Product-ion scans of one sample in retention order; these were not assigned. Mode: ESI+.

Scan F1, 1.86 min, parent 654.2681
strong (>30%): 654.2669
medium (5-30%): 500.7655 379.1088 301.7115 268.0838 265.0880 226.0739 207.0673 127.0400 124.0404

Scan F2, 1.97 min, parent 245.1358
strong (>30%): 245.1359
medium (5-30%): 86.0965
weak (<5%): 132.1018 124.0868 87.0999

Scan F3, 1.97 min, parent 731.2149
strong (>30%): 178.0499
medium (5-30%): 212.0554 196.0605 194.0448 179.0533 166.0500 150.0550
weak (<5%): 197.0637 195.0483

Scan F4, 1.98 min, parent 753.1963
strong (>30%): 380.0955
medium (5-30%): 396.0903 381.0989 231.0478 218.0461 185.0421
weak (<5%): 382.0997 380.0500

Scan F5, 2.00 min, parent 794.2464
strong (>30%): 242.0659 224.0555 196.0604
medium (5-30%): 243.0692 225.0592 212.0553 197.0638 194.0448 181.0369 166.0499

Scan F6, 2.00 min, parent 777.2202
strong (>30%): 224.0555 212.0554 196.0605 194.0449 166.0500
medium (5-30%): 242.0659 225.0593 195.0484 181.0370 167.0534

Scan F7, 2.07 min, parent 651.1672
strong (>30%): 426.1009 337.0895 231.0474 185.0421 121.0285
medium (5-30%): 427.1122 208.0612 203.0529 191.0580 162.0551

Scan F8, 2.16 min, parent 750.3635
strong (>30%): 494.2841 493.2809
medium (5-30%): 464.2539 265.0858 251.0702 229.2026 155.1181
weak (<5%): 495.2874 450.2370 98.0966

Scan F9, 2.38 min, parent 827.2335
strong (>30%): 410.1029 409.0980 379.0874 185.0421
medium (5-30%): 440.1164 246.0371 231.0475 169.0471 157.0473 113.0209

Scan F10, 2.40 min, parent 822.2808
strong (>30%): 224.0555 196.0605 166.0501
medium (5-30%): 256.0815 226.0719 225.0617 197.0640 194.0449 181.0369 153.0567

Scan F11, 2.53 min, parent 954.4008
strong (>30%): 460.2206
medium (5-30%): 517.1679 461.2240
weak (<5%): 518.1816 462.2275 460.1306

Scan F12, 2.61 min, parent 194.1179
strong (>30%): 194.1209 178.0529 177.0575 166.0526 135.0460
medium (5-30%): 161.0623 150.0574 145.0306 133.0668 105.0713

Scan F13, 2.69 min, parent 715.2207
strong (>30%): 715.2204
medium (5-30%): 575.5161 207.0666 181.0522 167.0714 147.0455 140.0696 127.0399 109.0296 85.0292

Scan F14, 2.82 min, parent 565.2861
strong (>30%): 565.2840 403.2303 331.2089
medium (5-30%): 404.2337 332.2123
weak (<5%): 493.2612 403.0661 207.0656 161.0621 109.0295

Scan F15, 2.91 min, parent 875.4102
strong (>30%): 207.0652 147.0441
medium (5-30%): 875.4119 204.1020 177.0547 175.0390 148.0475 119.0494 86.0973 84.0809

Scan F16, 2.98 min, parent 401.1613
strong (>30%): 119.0856
medium (5-30%): 384.1592 383.1483 351.1286 330.1093 315.0854 217.0894 187.0778 167.0703 120.0904

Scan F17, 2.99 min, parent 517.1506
strong (>30%): 517.1530 232.0707
medium (5-30%): 366.0367 307.0662 233.0759 217.0504 207.0653 153.0202 147.0458 127.0407

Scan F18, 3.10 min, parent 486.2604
strong (>30%): 265.1544 177.0547
medium (5-30%): 441.2018 266.1574 178.0580 145.0286
weak (<5%): 442.2124 291.1384 248.1318 232.0741

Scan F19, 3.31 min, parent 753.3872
strong (>30%): 753.3875
medium (5-30%): 693.3782 692.4045 691.3852 447.3002 205.0503 177.0576 146.0618
weak (<5%): 207.0677 147.0450

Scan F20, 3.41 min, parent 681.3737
strong (>30%): 609.3582 519.3120 506.2900 505.2771 447.3007 271.0594 205.0475
medium (5-30%): 520.3223 456.1454 230.0582

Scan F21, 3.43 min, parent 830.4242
strong (>30%): 812.4113 213.1274 204.1020 147.0441
medium (5-30%): 813.4149 438.2385 292.2012 274.1908 214.1308 203.1177

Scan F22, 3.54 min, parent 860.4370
strong (>30%): 843.4280 842.4226 468.2478 234.1125 213.1273 177.0544 147.0440
medium (5-30%): 322.2178 204.1044 109.0295

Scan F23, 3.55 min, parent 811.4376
strong (>30%): 811.4294 231.1384
medium (5-30%): 750.4385 749.4410 375.1857 213.1300 184.0758 167.0719 147.0461 140.0688

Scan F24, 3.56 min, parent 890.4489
strong (>30%): 234.1125 213.1274 177.0545
medium (5-30%): 873.4521 872.4506 696.3964 498.2699 322.2191 181.0499 145.0284

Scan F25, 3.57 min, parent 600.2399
strong (>30%): 147.0441
medium (5-30%): 384.1532 383.1491 372.1160 371.1125 181.0494 167.0726 148.0475 119.0491 85.0286

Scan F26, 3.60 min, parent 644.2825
strong (>30%): 371.1129 191.0700 181.0497 147.0441
medium (5-30%): 498.2695 372.1161 234.1127 177.0544 167.0702 148.0496

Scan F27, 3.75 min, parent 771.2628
strong (>30%): 771.2618 205.0472
medium (5-30%): 429.1606 262.2569 232.0743 206.0538 204.0425 175.0366 147.0458
weak (<5%): 184.0746

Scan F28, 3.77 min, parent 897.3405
strong (>30%): 897.3361 463.1844 147.0440
medium (5-30%): 464.1957 287.1395 242.0816 213.1287 204.1027 109.0294 106.0270

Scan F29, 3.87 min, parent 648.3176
strong (>30%): 502.2659 501.2632 285.1259 179.0511 162.0220
medium (5-30%): 483.2521 380.2259 233.0591 231.0436 76.0218

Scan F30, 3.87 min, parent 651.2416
strong (>30%): 651.2416 440.1438
medium (5-30%): 441.1485 147.0442
weak (<5%): 503.0632 453.1606 425.1251 209.8600 177.0568 140.0696

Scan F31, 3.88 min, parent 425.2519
strong (>30%): 425.2506 177.0546 145.0284
medium (5-30%): 250.9424 232.9320
weak (<5%): 220.9370 161.0610 147.0457 117.0345 90.9773

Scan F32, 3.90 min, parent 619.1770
strong (>30%): 619.1774 410.1355 249.0733 230.0553 147.0441
medium (5-30%): 393.1002 250.0791 192.0799 179.0719 177.0547

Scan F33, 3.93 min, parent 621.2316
strong (>30%): 621.2311 410.1335
medium (5-30%): 411.1452 287.0583 184.0752 147.0442
weak (<5%): 395.1115 215.1450 193.0883 140.0691

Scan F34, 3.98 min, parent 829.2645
strong (>30%): 205.0474
medium (5-30%): 568.2500 439.3643 421.3541 206.0522 185.1338 177.0566 147.0456 127.0400 85.0292

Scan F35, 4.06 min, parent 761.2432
strong (>30%): 147.0441
medium (5-30%): 371.1130 207.0654 184.0733 181.0495 148.0474 119.0493
weak (<5%): 372.1233 191.0727 177.0568

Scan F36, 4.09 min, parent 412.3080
strong (>30%): 412.3058 182.1540
medium (5-30%): 183.1572
weak (<5%): 325.1375 301.1460 147.0455 109.1024 97.0658

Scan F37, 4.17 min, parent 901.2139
strong (>30%): 901.2106 147.0441
medium (5-30%): 574.3455 472.2306 365.0890 194.2067 177.0580 148.0482 140.0698 119.0504

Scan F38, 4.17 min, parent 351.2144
strong (>30%): 351.2144
medium (5-30%): 321.1119 319.0962 289.0853
weak (<5%): 320.1007 306.0869 293.1163 261.0907 230.1403 191.0704

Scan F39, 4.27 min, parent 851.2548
strong (>30%): 147.0441
medium (5-30%): 575.5052 331.0807 207.0653 148.0495 133.0298 119.0491 91.0550
weak (<5%): 208.0708 95.0865

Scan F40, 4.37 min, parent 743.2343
strong (>30%): 167.0703 147.0441
medium (5-30%): 415.1388 387.1438 261.0753 233.0808 201.0547 181.0495 148.0475 119.0492

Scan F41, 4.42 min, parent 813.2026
strong (>30%): 813.2047 239.0263 187.0757 147.0441
medium (5-30%): 427.1440 426.1460 425.1421 408.0948 257.0374 184.0764

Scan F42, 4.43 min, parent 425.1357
strong (>30%): 425.1368 147.0443
medium (5-30%): 257.0339 239.0227 187.0778 167.0706 148.0492 119.0496 107.0504 90.9777

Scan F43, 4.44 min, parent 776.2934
strong (>30%): 383.1495 177.0549 147.0442
medium (5-30%): 384.1520 368.1256 351.1230 231.1024 167.0704 148.0475 145.0284

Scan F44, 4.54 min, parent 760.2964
strong (>30%): 383.1492 184.0735 147.0442
medium (5-30%): 384.1522 231.1056 185.0770 167.0707 148.0493 119.0505 86.0974

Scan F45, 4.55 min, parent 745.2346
strong (>30%): 147.0441
medium (5-30%): 383.1514 207.0686 195.0061 184.0761 177.0570 148.0494 140.0688 119.0499
weak (<5%): 91.0549

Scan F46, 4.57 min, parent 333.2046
strong (>30%): 333.2092
medium (5-30%): 316.2899 288.1009 287.1201 167.0722 137.0617 98.9850
weak (<5%): 264.1359 223.9012 91.9275

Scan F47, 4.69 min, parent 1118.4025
strong (>30%): 245.0808 147.0442
medium (5-30%): 563.1904 399.1440 367.1175 339.1225 246.0844 167.0704 148.0475 119.0494

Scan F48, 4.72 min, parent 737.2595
strong (>30%): 147.0441
medium (5-30%): 574.2179 573.2125 351.1292 349.1064 207.0658 179.0701 148.0472 119.0492 91.0544

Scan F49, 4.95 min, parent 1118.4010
strong (>30%): 207.0654 147.0442
medium (5-30%): 371.1129 191.0704 161.0598 148.0475 119.0492 91.0543
weak (<5%): 381.1339 151.0756

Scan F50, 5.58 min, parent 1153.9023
strong (>30%): 538.3979 537.3946
medium (5-30%): 640.4994 639.4962
weak (<5%): 539.3958 537.3183 131.0703

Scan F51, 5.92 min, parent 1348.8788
strong (>30%): 686.4391 685.4356
medium (5-30%): 687.4409 575.5035 495.2658 439.2028
weak (<5%): 663.4508 607.3915 551.3301 383.1409

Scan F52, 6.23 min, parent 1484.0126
strong (>30%): 798.5233 797.5181 519.2937
medium (5-30%): 709.4937 597.4962 184.0761
weak (<5%): 799.5404 520.3045 134.9826 81.0707

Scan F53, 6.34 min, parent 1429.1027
strong (>30%): 262.2527
medium (5-30%): 696.5545 535.4926 534.4903 517.4928 516.4788 263.2562 245.2287 91.0582 81.0708

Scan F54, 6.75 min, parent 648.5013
strong (>30%): 614.4655 613.4617 558.4034 557.3989 501.3356 473.3034 445.3235 387.2318 333.1480 331.1690

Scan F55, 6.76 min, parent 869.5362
strong (>30%): 802.5529 801.5486 521.3086
medium (5-30%): 803.5524 764.5593 593.2773 592.2780 533.2547 522.3095 95.0857

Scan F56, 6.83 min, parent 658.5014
strong (>30%): 658.5018
medium (5-30%): 547.3788 546.3761 434.2516 227.0918
weak (<5%): 435.2605 322.1293 269.1044 133.0876 89.0604

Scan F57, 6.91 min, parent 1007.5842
strong (>30%): 940.6052 939.6022
medium (5-30%): 941.6148 684.3802 683.3611 659.3743 521.3118
weak (<5%): 777.5660 660.3727 406.1911

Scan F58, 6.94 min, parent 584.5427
strong (>30%): 584.5402
weak (<5%): 526.5372 517.5032 283.2856 282.2800 140.1071 133.0865 117.0923 111.1187 81.0707

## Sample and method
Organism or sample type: Zea mays with Bacillus subtilis
Instrument: Q-Exactive
Preparation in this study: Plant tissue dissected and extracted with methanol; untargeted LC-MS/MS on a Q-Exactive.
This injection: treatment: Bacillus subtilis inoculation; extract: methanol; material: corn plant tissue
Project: Corn-Bacillus Interaction V
